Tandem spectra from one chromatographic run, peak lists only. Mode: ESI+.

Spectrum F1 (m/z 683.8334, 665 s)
[117.095;538, 175.136;436, 380.249;510, 389.252;690, 409.268;773, 438.289;892, 447.294;999, 467.310;858, 496.330;668, 496.831;379, 505.334;884, 525.352;544, 554.372;365, 563.376;759, 621.418;875, 679.460;980, 680.463;387, 682.132;507]

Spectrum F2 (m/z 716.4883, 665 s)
[117.095;66, 175.136;45, 389.251;49, 409.269;47, 424.272;43, 438.289;48, 447.293;63, 453.293;42, 467.309;41, 489.323;38, 496.330;42, 505.335;52, 511.339;37, 563.378;40, 593.387;38, 621.419;52, 679.458;54, 716.489;999]

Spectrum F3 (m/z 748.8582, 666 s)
[99.085;424, 117.095;703, 175.136;632, 389.252;471, 405.247;428, 417.266;413, 438.288;445, 446.285;450, 447.293;529, 475.307;429, 505.335;510, 563.374;461, 679.456;539, 695.455;454, 737.502;501, 745.504;699, 745.841;999, 746.175;637]

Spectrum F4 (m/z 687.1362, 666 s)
[117.094;47, 380.247;49, 389.251;64, 409.268;67, 438.289;81, 438.790;35, 447.292;85, 467.309;75, 467.811;38, 496.330;61, 505.335;71, 525.350;47, 554.371;37, 563.375;67, 621.416;78, 679.459;91, 680.462;34, 687.136;999]

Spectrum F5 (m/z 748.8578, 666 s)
[117.094;999, 175.136;921, 389.252;591, 417.266;646, 438.289;594, 446.286;600, 447.293;774, 467.308;586, 475.307;786, 505.332;646, 563.375;602, 621.414;685, 679.456;658, 695.453;584, 737.500;793, 745.502;933, 745.837;998, 746.170;785]

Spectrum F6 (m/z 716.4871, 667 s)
[117.094;75, 389.249;67, 395.253;43, 409.270;43, 424.275;47, 431.280;60, 438.288;72, 447.293;64, 460.302;59, 467.310;56, 482.316;53, 489.321;45, 491.318;46, 505.336;56, 563.377;53, 621.417;56, 679.457;56, 716.487;999]

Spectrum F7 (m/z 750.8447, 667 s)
[117.094;57, 175.136;48, 409.268;52, 417.266;53, 438.288;59, 446.285;70, 447.293;64, 467.310;51, 475.307;59, 496.330;50, 504.328;65, 505.331;58, 533.347;58, 563.376;60, 621.417;52, 679.459;57, 737.502;57, 750.845;999]

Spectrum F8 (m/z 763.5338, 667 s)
[117.095;999, 157.126;506, 175.137;707, 233.177;497, 389.251;460, 409.266;521, 438.287;467, 439.280;581, 447.291;677, 467.310;495, 468.300;613, 497.320;558, 505.334;525, 563.375;450, 621.417;552, 679.462;551, 737.500;519, 739.478;439]

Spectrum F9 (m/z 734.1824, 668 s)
[117.094;371, 175.136;250, 419.262;245, 438.289;260, 447.293;304, 453.295;302, 482.314;282, 505.335;299, 511.334;254, 563.374;259, 621.419;255, 679.458;308, 686.800;267, 687.137;293, 730.828;693, 731.163;999, 731.497;616, 731.830;344]

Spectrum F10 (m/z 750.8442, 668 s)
[117.094;69, 175.136;44, 389.250;51, 409.268;50, 417.265;56, 438.288;47, 446.285;63, 447.293;65, 467.310;54, 475.306;63, 504.326;57, 505.333;60, 533.348;54, 563.372;51, 621.417;51, 679.458;63, 737.500;59, 750.844;999]

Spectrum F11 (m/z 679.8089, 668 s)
[117.094;745, 157.125;359, 175.136;658, 186.127;283, 233.177;370, 331.210;271, 380.247;460, 389.252;754, 409.268;573, 438.289;650, 447.293;999, 467.309;639, 467.811;265, 496.331;499, 505.334;931, 525.353;327, 563.375;728, 621.418;789]

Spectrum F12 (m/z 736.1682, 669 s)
[117.094;70, 175.135;52, 395.252;49, 409.267;60, 424.273;74, 438.288;57, 447.293;59, 453.292;78, 467.309;53, 482.312;72, 505.333;55, 511.337;61, 540.357;62, 621.415;52, 679.460;56, 687.135;51, 709.470;50, 736.169;999]

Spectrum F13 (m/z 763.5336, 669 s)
[117.094;999, 157.125;673, 175.135;894, 233.177;644, 389.253;589, 409.266;674, 410.256;596, 439.283;548, 447.291;750, 467.309;543, 468.298;540, 497.320;676, 505.335;616, 526.341;573, 563.375;619, 621.419;752, 679.458;974, 737.498;720]

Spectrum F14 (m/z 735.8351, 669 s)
[117.095;50, 395.252;40, 409.268;47, 424.274;55, 438.289;42, 447.292;47, 453.294;51, 467.311;39, 482.315;52, 496.331;40, 505.335;47, 511.335;41, 563.376;38, 621.417;42, 651.428;40, 679.460;45, 709.468;41, 735.836;999]

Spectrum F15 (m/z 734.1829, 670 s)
[117.095;789, 175.136;560, 419.262;575, 424.273;537, 438.287;553, 447.293;622, 453.293;712, 467.310;552, 482.315;585, 505.334;558, 511.336;530, 563.375;543, 621.417;616, 679.459;581, 709.470;643, 730.830;746, 731.163;999, 731.501;704]

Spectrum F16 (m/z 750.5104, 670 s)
[117.095;43, 175.136;31, 388.246;36, 389.250;38, 417.266;42, 438.290;44, 446.286;45, 447.292;46, 467.309;36, 475.306;43, 504.327;42, 505.334;44, 533.347;36, 563.374;38, 621.417;42, 679.459;37, 737.502;38, 750.511;999]

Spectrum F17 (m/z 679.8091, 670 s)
[115.079;287, 117.095;677, 157.126;314, 175.136;625, 186.128;325, 233.177;350, 313.201;304, 380.248;453, 389.252;719, 409.268;596, 438.290;675, 447.293;999, 467.309;597, 496.329;458, 505.335;855, 525.352;407, 563.376;841, 621.417;739]

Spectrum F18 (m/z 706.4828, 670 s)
[117.094;75, 389.252;77, 409.267;88, 438.290;117, 447.293;113, 467.310;123, 496.329;87, 505.334;66, 563.376;72, 621.418;94, 679.457;102, 686.802;540, 687.138;548, 687.472;322, 687.805;120, 702.815;151, 703.149;73, 706.484;999]

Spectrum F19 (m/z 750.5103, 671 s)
[117.094;51, 389.252;40, 409.270;38, 417.267;43, 438.290;40, 446.287;56, 447.293;60, 467.312;43, 475.308;50, 496.331;40, 504.329;51, 505.334;46, 533.348;38, 563.376;43, 621.418;41, 679.463;45, 737.502;46, 750.512;999]

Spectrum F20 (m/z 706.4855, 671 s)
[117.095;64, 380.248;72, 389.251;67, 409.268;88, 438.289;94, 447.294;104, 467.311;110, 496.332;92, 505.334;81, 563.377;81, 621.420;78, 679.460;95, 686.805;412, 687.137;419, 687.472;235, 687.807;88, 702.817;94, 706.485;999]

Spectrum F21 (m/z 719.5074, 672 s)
[117.095;158, 175.136;147, 431.282;137, 433.276;124, 447.293;172, 489.320;127, 505.336;143, 563.375;140, 621.418;133, 665.445;120, 679.458;149, 701.478;145, 701.813;138, 716.154;706, 716.489;999, 716.824;643, 717.158;306, 717.489;134]

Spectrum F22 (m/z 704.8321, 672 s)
[389.253;41, 438.290;45, 447.293;49, 467.312;42, 505.335;54, 563.374;41, 621.418;46, 679.462;46, 686.805;145, 687.139;148, 687.475;77, 701.479;658, 701.813;999, 702.148;637, 702.482;311, 702.816;114, 703.150;45]

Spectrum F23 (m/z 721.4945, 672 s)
[117.095;87, 402.261;60, 409.268;80, 431.281;83, 433.277;65, 438.290;85, 447.294;91, 460.302;78, 467.309;72, 489.324;85, 496.330;64, 505.334;66, 563.375;72, 679.459;75, 701.479;95, 701.812;100, 702.146;60, 721.495;999]

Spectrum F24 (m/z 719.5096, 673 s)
[117.095;414, 175.136;271, 431.284;267, 433.278;306, 438.289;260, 447.294;322, 460.304;269, 467.313;299, 489.323;296, 491.323;258, 505.336;319, 549.361;256, 621.422;245, 679.464;323, 716.156;759, 716.492;999, 716.826;685, 717.162;357]

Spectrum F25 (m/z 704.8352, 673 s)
[389.253;60, 409.270;66, 438.289;69, 447.295;77, 467.311;77, 496.333;59, 505.336;71, 563.378;63, 621.419;77, 679.461;76, 686.806;160, 687.140;139, 687.473;79, 701.480;608, 701.815;999, 702.150;636, 702.483;311, 702.817;137]

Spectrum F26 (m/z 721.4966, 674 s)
[117.095;79, 175.137;55, 402.262;65, 409.270;57, 431.283;68, 433.279;59, 438.291;70, 447.294;72, 460.303;83, 467.311;78, 489.324;78, 496.332;64, 505.338;61, 518.346;59, 621.420;59, 679.462;68, 701.480;58, 721.496;999]

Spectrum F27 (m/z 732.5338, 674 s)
[117.095;863, 175.137;584, 389.254;578, 419.264;551, 424.274;706, 438.290;711, 447.295;688, 453.295;850, 467.312;626, 482.316;727, 496.334;602, 505.335;567, 511.336;595, 621.420;624, 679.460;736, 706.486;999, 706.821;740, 709.473;612]

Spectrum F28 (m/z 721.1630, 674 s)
[117.095;49, 389.254;40, 402.262;46, 409.271;50, 431.284;56, 433.279;45, 438.291;51, 447.297;59, 460.303;51, 467.312;50, 489.324;45, 491.320;36, 496.332;38, 505.336;43, 621.418;45, 665.444;41, 679.462;47, 721.163;999]

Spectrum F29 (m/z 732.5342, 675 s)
[117.095;601, 175.137;449, 389.255;452, 409.270;519, 424.276;545, 438.293;493, 447.294;499, 453.296;599, 467.312;455, 482.318;524, 505.337;425, 511.339;518, 621.420;454, 679.461;533, 706.153;498, 706.488;999, 706.819;747, 709.473;463]

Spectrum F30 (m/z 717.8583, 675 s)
[117.095;794, 402.262;771, 409.270;862, 431.283;930, 433.279;793, 438.292;883, 447.295;903, 460.304;945, 467.311;857, 489.324;952, 496.333;718, 518.345;693, 563.379;714, 607.408;665, 621.421;744, 665.447;720, 679.461;775, 716.157;999]

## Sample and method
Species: Mus musculus
Acquired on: impact
Preparation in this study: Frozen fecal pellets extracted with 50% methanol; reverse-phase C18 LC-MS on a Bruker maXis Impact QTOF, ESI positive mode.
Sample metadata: treatment: uninfected control; material: feces; health: healthy; method: LC-MS C18 positive ESI, maXis Impact; extract: 50% methanol; time: day 28 post-infection; infection phase: post; latitude and longitude as deposited: 32.84 N, 117.26 W
